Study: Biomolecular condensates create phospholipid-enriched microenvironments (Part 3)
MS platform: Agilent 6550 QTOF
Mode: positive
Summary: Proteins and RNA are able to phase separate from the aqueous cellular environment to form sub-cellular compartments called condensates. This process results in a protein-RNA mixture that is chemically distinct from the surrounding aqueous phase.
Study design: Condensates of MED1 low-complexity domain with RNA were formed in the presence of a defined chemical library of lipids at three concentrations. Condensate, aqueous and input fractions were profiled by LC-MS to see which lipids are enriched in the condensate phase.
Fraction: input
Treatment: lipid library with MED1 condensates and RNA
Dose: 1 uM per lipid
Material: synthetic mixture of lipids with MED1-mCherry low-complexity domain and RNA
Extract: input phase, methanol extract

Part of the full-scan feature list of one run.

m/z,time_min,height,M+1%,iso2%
206.154,0.12,1.3e3,-,-
163.112,0.12,1.1e3,-,-
438.394,0.14,1.2e3,-,-
453.366,0.16,1.6e3,-,-
265.181,0.17,1.5e3,-,-
413.343,0.19,2.0e3,-,-
211.206,0.21,1.8e3,-,-
299.194,0.21,1.4e3,-,-
240.202,0.21,1.2e3,-,-
318.264,0.21,1.2e3,-,-
307.226,0.21,1.2e3,-,-
430.389,0.21,1.1e3,-,-
415.322,0.21,1.1e3,-,-
235.206,0.21,9.7e2,-,-
97.101,0.22,1.2e3,-,-
554.476,0.24,1.2e3,-,-
251.164,0.26,1.9e3,-,-
407.351,0.26,1.7e3,-,-
493.461,0.26,1.2e3,-,-
239.128,0.26,1.2e3,-,-
357.277,0.27,1.8e3,-,-
385.311,0.27,1.7e3,-,-
495.444,0.27,1.5e3,-,-
262.166,0.27,1.4e3,-,-
552.499,0.27,1.4e3,-,-
509.460,0.27,1.4e3,-,-
137.059,0.27,1.1e3,-,-
398.292,0.27,1.0e3,-,-
100.077,0.27,1.0e3,-,-
113.096,0.29,1.8e3,-,-
343.265,0.31,2.0e3,-,-
439.351,0.31,1.8e3,-,-
369.273,0.31,1.7e3,-,-
413.340,0.31,1.6e3,-,-
566.548,0.31,1.4e3,-,-
116.107,0.31,1.3e3,-,-
371.255,0.31,1.1e3,-,-
401.307,0.31,1.0e3,-,-
429.373,0.31,1.0e3,-,-
399.324,0.32,2.1e3,-,-
250.181,0.32,1.6e3,-,-
234.184,0.32,1.4e3,-,-
145.087,0.32,1.2e3,-,-
137.047,0.32,1.1e3,-,-
346.224,0.32,9.2e2,-,-
427.431,0.32,8.9e2,-,-
465.428,0.34,1.5e3,-,-
401.344,0.34,1.5e3,-,-
472.398,0.34,1.4e3,-,-
281.173,0.34,1.3e3,-,-
566.513,0.34,1.3e3,-,-
200.135,0.34,1.3e3,-,-
481.462,0.34,1.2e3,-,-
523.473,0.34,1.0e3,-,-
170.089,0.34,1.0e3,-,-
151.148,0.35,1.6e3,-,-
402.284,0.37,2.0e3,-,-
484.399,0.37,1.9e3,-,-
373.314,0.37,1.7e3,-,-
467.415,0.37,1.6e3,-,-
303.235,0.37,1.3e3,-,-
483.416,0.37,1.3e3,-,-
289.221,0.37,1.2e3,-,-
327.255,0.39,3.6e3,-,-
416.300,0.39,1.6e3,-,-
315.308,0.39,1.5e3,-,-
484.470,0.39,1.2e3,-,-
267.267,0.39,1.2e3,-,-
163.112,0.39,1.2e3,-,-
287.277,0.39,1.2e3,-,-
500.429,0.39,1.1e3,-,-
295.190,0.42,2.1e3,-,-
455.383,0.42,1.8e3,-,-
427.387,0.44,2.2e3,-,-
287.240,0.44,2.1e3,-,-
242.181,0.44,1.8e3,-,-
397.303,0.44,1.7e3,-,-
374.252,0.44,1.6e3,-,-
196.138,0.44,1.6e3,-,-
410.402,0.44,1.5e3,-,-
444.331,0.44,1.4e3,-,-
317.250,0.44,1.4e3,-,-
412.306,0.44,1.4e3,-,-
540.497,0.44,1.3e3,-,-
568.522,0.44,1.1e3,-,-
497.472,0.44,1.1e3,-,-
483.457,0.44,1.0e3,-,-
395.315,0.46,1.5e3,-,-
143.071,0.46,1.5e3,-,-
232.190,0.46,1.3e3,-,-
161.133,0.46,1.2e3,-,-
239.236,0.46,1.2e3,-,-
355.285,0.47,2.5e3,-,-
458.348,0.47,1.4e3,-,-
415.360,0.47,1.3e3,-,-
221.154,0.47,1.3e3,-,-
442.422,0.47,1.3e3,-,-
424.418,0.47,1.3e3,-,-
429.337,0.47,1.0e3,-,-
538.484,0.49,2.0e3,-,-
425.335,0.49,1.9e3,-,-
393.336,0.49,1.7e3,-,-
453.429,0.49,1.5e3,-,-
467.445,0.49,1.5e3,-,-
310.281,0.49,1.5e3,-,-
407.387,0.49,1.4e3,-,-
396.388,0.49,1.4e3,-,-
171.138,0.60,3.6e4,-,-
209.189,0.60,3.4e4,-,-
149.060,0.60,2.9e4,-,-
199.169,0.60,2.8e4,-,-
354.286,0.64,2.6e4,-,-
313.238,0.64,2.3e4,-,-
257.176,0.65,2.4e4,-,-
253.264,0.70,3.3e4,-,-
323.186,0.70,2.4e4,-,-
641.108,0.77,3.1e4,-,-
236.165,0.83,3.1e4,-,-
224.165,0.85,3.0e4,-,-
196.170,0.85,2.9e4,-,-
280.191,0.87,2.6e4,-,-
370.259,0.89,3.1e4,-,-
421.336,0.89,2.8e4,-,-
341.270,0.93,2.5e4,-,-
416.215,0.95,2.8e4,-,-
222.121,0.95,2.3e4,-,-
353.305,0.95,2.2e4,-,-
706.453,0.98,2.4e4,-,-
934.640,1.00,3.5e4,62,-
474.310,1.00,2.8e4,-,-
378.357,1.00,2.3e4,-,-
422.384,1.02,3.7e4,-,-
408.369,1.02,3.6e4,-,-
394.353,1.02,3.0e4,-,-
364.343,1.02,2.1e4,-,-
308.187,1.02,2.1e4,-,-
424.364,1.03,3.8e4,-,-
903.379,1.03,3.7e4,-,-
299.222,1.03,3.1e4,-,-
518.338,1.03,3.1e4,-,-
372.239,1.03,2.8e4,-,-
380.337,1.03,2.4e4,-,-
278.182,1.03,2.0e4,-,-
553.275,1.03,1.8e4,-,-
425.366,1.03,1.8e4,-,-
239.163,1.05,3.5e4,-,-
325.273,1.05,3.2e4,-,-
243.195,1.05,1.9e4,-,-
271.191,1.07,3.4e4,-,-
251.200,1.07,2.1e4,-,-
286.239,1.07,2.1e4,-,-
342.302,1.07,1.9e4,-,-
210.117,1.07,1.9e4,-,-
236.128,1.08,2.6e4,-,-
223.169,1.08,2.5e4,-,-
309.171,1.08,2.2e4,-,-
211.133,1.08,2.1e4,-,-
253.179,1.08,2.0e4,-,-
372.315,1.08,2.0e4,-,-
322.317,1.08,1.9e4,-,-
585.430,1.08,1.9e4,-,-
374.290,1.08,1.8e4,-,-
289.250,1.08,1.7e4,-,-
254.141,1.08,1.7e4,-,-
281.210,1.08,1.7e4,-,-
257.176,1.10,3.1e4,-,-
267.196,1.10,2.8e4,-,-
341.305,1.10,2.6e4,-,-
314.271,1.10,2.3e4,-,-
305.271,1.10,2.0e4,-,-
167.107,1.10,1.9e4,-,-
163.075,1.10,1.9e4,-,-
244.191,1.10,1.7e4,-,-
344.282,1.10,1.7e4,-,-
369.301,1.10,1.7e4,-,-
265.215,1.10,1.7e4,-,-
278.211,1.10,1.6e4,-,-
225.184,1.10,1.6e4,-,-
370.334,1.10,1.6e4,-,-
285.242,1.12,3.3e4,-,-
149.060,1.12,3.0e4,-,-
249.185,1.12,2.9e4,-,-
327.289,1.12,2.8e4,-,-
243.159,1.12,2.8e4,-,-
229.144,1.12,2.6e4,-,-
271.227,1.12,2.6e4,-,-
327.254,1.12,2.6e4,-,-
315.257,1.12,2.6e4,-,-
246.171,1.12,2.5e4,-,-
355.285,1.12,2.5e4,-,-
181.122,1.12,2.4e4,-,-
355.320,1.12,2.4e4,-,-
349.346,1.12,2.3e4,-,-
230.175,1.12,2.3e4,-,-
284.295,1.12,2.1e4,-,-
267.229,1.12,2.0e4,-,-
253.215,1.12,1.9e4,-,-
259.157,1.12,1.9e4,-,-
328.287,1.12,1.8e4,-,-
265.181,1.12,1.8e4,-,-
267.123,1.12,1.8e4,-,-
328.212,1.12,1.8e4,-,-
332.243,1.12,1.8e4,-,-
216.159,1.12,1.8e4,-,-
258.207,1.12,1.7e4,-,-
363.362,1.12,1.7e4,-,-
281.247,1.12,1.7e4,-,-
165.090,1.12,1.7e4,-,-
279.231,1.12,1.7e4,-,-
327.078,1.12,1.5e4,-,-
185.117,1.12,1.5e4,-,-
264.196,1.12,1.5e4,-,-
297.279,1.13,3.7e4,-,-
283.263,1.13,3.5e4,-,-
213.149,1.13,3.3e4,-,-
313.237,1.13,3.3e4,-,-
299.258,1.13,3.2e4,-,-
285.207,1.13,3.2e4,-,-
195.138,1.13,3.2e4,-,-
323.185,1.13,2.6e4,-,-
171.138,1.13,2.6e4,-,-
330.265,1.13,2.3e4,-,-
199.134,1.13,2.2e4,-,-
256.263,1.13,2.1e4,-,-
301.240,1.13,2.0e4,-,-
300.255,1.13,1.9e4,-,-
343.287,1.13,1.9e4,-,-
267.160,1.13,1.9e4,-,-
239.200,1.13,1.8e4,-,-
287.226,1.13,1.8e4,-,-
197.118,1.13,1.8e4,-,-
629.152,1.13,1.8e4,-,-
111.044,1.13,1.8e4,-,-
273.208,1.13,1.7e4,-,-
383.351,1.13,1.7e4,-,-
329.271,1.13,1.7e4,-,-
273.175,1.13,1.6e4,-,-
302.234,1.13,1.5e4,-,-
181.050,1.13,1.5e4,-,-
95.085,1.15,1.9e4,-,-
197.154,1.15,1.5e4,-,-
317.056,1.17,2.8e4,-,-
161.096,1.20,1.9e4,-,-
368.255,1.22,3.8e4,-,-
901.238,1.22,3.1e4,-,-
342.228,1.22,3.1e4,-,-
322.133,1.22,2.5e4,-,-
322.295,1.22,1.8e4,-,-
381.986,1.23,2.6e4,-,-
308.280,1.23,2.0e4,-,-
711.345,1.28,3.3e4,-,-
853.378,1.28,3.3e4,-,-
739.376,1.28,2.9e4,-,-
918.373,1.28,1.5e4,-,-
753.356,1.30,7.8e3,-,-
31.556,1.31,2.3e4,-,-
683.313,1.31,2.1e4,-,-
30.611,1.31,1.4e4,-,-
30.553,1.31,1.3e4,-,-
713.357,1.31,1.1e4,-,-
1336.576,1.31,9.6e3,190,-
902.898,1.33,3.2e4,-,-
623.386,1.33,2.1e4,43,-
31.497,1.33,2.1e4,-,-
655.283,1.33,1.7e4,-,-
31.616,1.33,1.6e4,-,-
31.437,1.33,1.4e4,-,-
627.251,1.33,1.1e4,-,-
31.676,1.33,1.0e4,-,-
685.327,1.33,9.3e3,-,-
650.292,1.33,7.9e3,-,-
548.504,1.33,7.7e3,-,-
907.349,1.33,6.9e3,-,-
725.325,1.33,6.7e3,-,-
311.203,1.35,3.4e4,-,-
311.185,1.35,3.1e4,-,-
647.459,1.35,2.5e4,54,-
586.439,1.35,1.2e4,-,-
547.459,1.35,1.0e4,-,-
607.391,1.35,7.3e3,-,-
657.297,1.35,7.1e3,-,-
487.332,1.36,3.2e4,-,-
325.310,1.36,8.6e3,-,-
353.342,1.36,7.6e3,-,-
358.297,1.36,6.3e3,-,-
281.247,1.38,1.6e4,-,-
457.286,1.38,1.5e4,-,-
409.282,1.41,3.5e4,-,-
703.707,1.43,3.6e4,-,-
224.164,1.45,2.9e4,-,-
668.350,1.45,2.9e4,-,-
771.646,1.45,2.7e4,-,-
407.301,1.45,2.3e4,-,-
408.308,1.46,3.8e4,-,-
181.158,1.46,3.1e4,-,-
198.149,1.48,3.1e4,-,-
326.305,1.51,3.0e4,-,-
348.289,1.51,2.7e4,-,-
432.239,1.51,2.4e4,-,-
927.426,1.51,1.7e4,-,-
319.297,1.53,3.2e4,-,-
282.278,1.53,2.1e4,-,-
410.372,1.53,1.7e4,-,-
412.388,1.53,1.7e4,-,-
332.286,1.53,1.4e4,-,-
225.194,1.55,3.1e4,-,-
354.228,1.55,3.0e4,-,-
414.321,1.55,2.9e4,-,-
249.184,1.55,2.7e4,-,-
298.274,1.55,2.4e4,-,-
191.178,1.55,2.2e4,-,-
274.165,1.55,2.1e4,-,-
871.379,1.55,1.7e4,-,-
256.261,1.55,1.6e4,-,-
278.248,1.56,3.4e4,-,-
400.305,1.56,2.8e4,-,-
329.196,1.56,1.9e4,-,-
391.341,1.56,1.8e4,-,-
664.509,1.56,1.7e4,-,-
626.520,1.56,1.6e4,-,-
577.449,1.56,1.5e4,-,-
135.116,1.56,1.5e4,-,-
121.050,1.56,1.2e4,-,-
149.132,1.56,9.4e3,-,-
480.426,1.58,3.3e4,-,-
223.205,1.58,3.0e4,-,-
280.262,1.58,2.3e4,-,-
237.220,1.58,2.2e4,-,-
341.268,1.58,1.4e4,-,-
290.160,1.58,1.4e4,-,-
606.469,1.58,1.3e4,-,-
595.421,1.58,1.2e4,-,-
342.300,1.58,1.2e4,-,-
270.244,1.58,1.0e4,-,-
300.289,1.58,1.0e4,-,-
151.096,1.58,9.1e3,-,-
151.110,1.58,8.6e3,-,-
276.231,1.58,8.1e3,-,-
330.031,1.60,1.8e4,-,-
930.191,1.60,1.4e4,-,-
222.148,1.60,9.9e3,-,-
175.147,1.61,3.2e4,-,-
95.085,1.61,3.1e4,-,-
109.100,1.61,2.7e4,-,-
670.546,1.61,2.5e4,-,-
267.159,1.61,1.8e4,-,-
291.261,1.61,1.5e4,-,-
171.137,1.61,1.4e4,-,-
123.116,1.61,1.2e4,-,-
336.203,1.61,1.2e4,-,-
217.106,1.61,1.1e4,-,-
277.245,1.61,1.1e4,-,-
139.074,1.61,1.1e4,-,-
199.133,1.61,1.1e4,-,-
320.205,1.61,1.1e4,-,-
283.188,1.61,9.7e3,-,-
249.220,1.61,9.6e3,-,-
107.084,1.61,9.4e3,-,-
348.201,1.61,9.3e3,-,-
318.191,1.61,9.2e3,-,-
185.153,1.61,8.9e3,-,-
222.119,1.61,8.8e3,-,-
149.095,1.61,7.7e3,-,-
265.215,1.61,7.4e3,-,-
254.174,1.63,2.7e4,-,-
295.186,1.63,2.6e4,-,-
250.178,1.63,2.5e4,-,-
240.195,1.63,2.3e4,-,-
97.064,1.63,2.3e4,-,-
195.136,1.63,2.3e4,-,-
443.335,1.63,2.2e4,-,-
344.315,1.63,2.2e4,-,-
263.234,1.63,2.1e4,-,-
237.184,1.63,2.1e4,-,-
213.184,1.63,2.1e4,-,-
169.085,1.63,2.0e4,-,-
241.215,1.63,2.0e4,-,-
773.590,1.63,2.0e4,-,-
211.133,1.63,1.7e4,-,-
213.148,1.63,1.7e4,-,-
197.153,1.63,1.7e4,-,-
212.168,1.63,1.6e4,-,-
332.182,1.63,1.6e4,-,-
181.122,1.63,1.6e4,-,-
137.095,1.63,1.6e4,-,-
223.168,1.63,1.6e4,-,-
89.070,1.63,1.6e4,-,-
271.194,1.63,1.5e4,-,-
236.163,1.63,1.5e4,-,-
311.256,1.63,1.5e4,-,-
229.144,1.63,1.5e4,-,-
304.176,1.63,1.4e4,-,-
297.276,1.63,1.4e4,-,-
370.258,1.63,1.4e4,-,-
111.079,1.63,1.4e4,-,-
323.185,1.63,1.4e4,-,-
199.168,1.63,1.4e4,-,-
388.340,1.63,1.4e4,-,-
257.174,1.63,1.4e4,-,-
149.059,1.63,1.4e4,-,-
